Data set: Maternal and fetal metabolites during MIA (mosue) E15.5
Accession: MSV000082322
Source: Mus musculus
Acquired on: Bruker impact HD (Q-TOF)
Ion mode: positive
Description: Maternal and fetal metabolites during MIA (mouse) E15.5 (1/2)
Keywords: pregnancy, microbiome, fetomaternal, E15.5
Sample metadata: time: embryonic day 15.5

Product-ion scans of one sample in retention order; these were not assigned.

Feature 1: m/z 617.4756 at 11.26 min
123.1167 1
319.2230 1
329.2492 1
333.1882 1
335.2132 1
360.2679 1
478.0364 1
539.9926 1
614.4109 1
614.4512 3
615.3437 1
615.4584 18
615.5348 1
617.4748 100

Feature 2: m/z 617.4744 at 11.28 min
153.0502 1
208.0759 1
336.2231 1
337.2258 1
360.2511 1
455.1526 1
522.4925 1
540.0099 1
601.4705 1
604.4666 1
606.9748 1
614.4467 2
615.4633 13
617.4744 100

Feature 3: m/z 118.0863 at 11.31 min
95.9516 10
118.0867 100

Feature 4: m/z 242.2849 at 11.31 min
223.1348 8
224.1673 5
242.2859 100

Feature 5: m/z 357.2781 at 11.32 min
105.0759 17
109.1022 29
117.0687 21
143.0872 25
157.1015 14
163.1141 14
173.1338 22
176.9668 20
190.9204 15
269.2265 18
311.2428 31
332.2958 15
355.3202 27
357.2754 100

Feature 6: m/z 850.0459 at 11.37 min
184.0733 9
187.9446 5
254.9745 5
327.9896 5
460.9820 6
479.3176 6
635.9769 7
675.9761 19
807.9177 9
807.9988 100
808.9995 24
846.5515 12
846.6478 5
850.0420 45

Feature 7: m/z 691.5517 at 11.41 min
159.1167 11
283.2662 19
299.2628 16
337.2532 20
355.2614 100
356.2643 21
373.2735 98
374.2793 25
375.2863 9
391.2849 30
392.2873 8
551.5087 8
655.5329 8
691.5479 33

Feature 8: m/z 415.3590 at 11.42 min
97.0661 6
99.0342 6
123.1180 7
133.1026 8
163.1346 4
213.1647 7
225.1648 4
239.1817 5
295.2803 5
337.1838 6
355.2259 5
397.3383 7
413.3060 5
415.3580 100

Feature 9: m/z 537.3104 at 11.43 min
99.0807 4
142.0217 3
181.1211 9
186.0664 3
195.1113 3
236.0943 3
236.1247 12
254.1350 4
282.2787 8
283.2868 4
478.1954 3
535.2604 4
535.4113 4
537.3104 100

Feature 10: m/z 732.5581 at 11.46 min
86.0984 3
184.0727 100
236.1482 5
260.1244 3
260.1697 3
277.2287 3
341.2796 3
474.3842 3
552.4860 3
570.5012 4
571.5029 3
687.4617 3
730.5702 4
732.5612 25

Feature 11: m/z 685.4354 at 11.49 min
166.1281 7
187.1572 8
199.1411 7
226.0384 11
350.8428 7
355.2366 13
355.2591 14
368.3419 7
413.3004 7
540.4747 6
541.5328 8
682.6407 7
683.4990 9
685.4371 100

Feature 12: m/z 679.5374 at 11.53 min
308.2914 9
338.3397 17
339.3465 7
439.2080 8
495.2645 15
536.5017 62
537.5074 43
538.5179 100
539.5211 39
540.5246 7
663.4624 15
664.4496 8
677.5283 22
679.5375 38
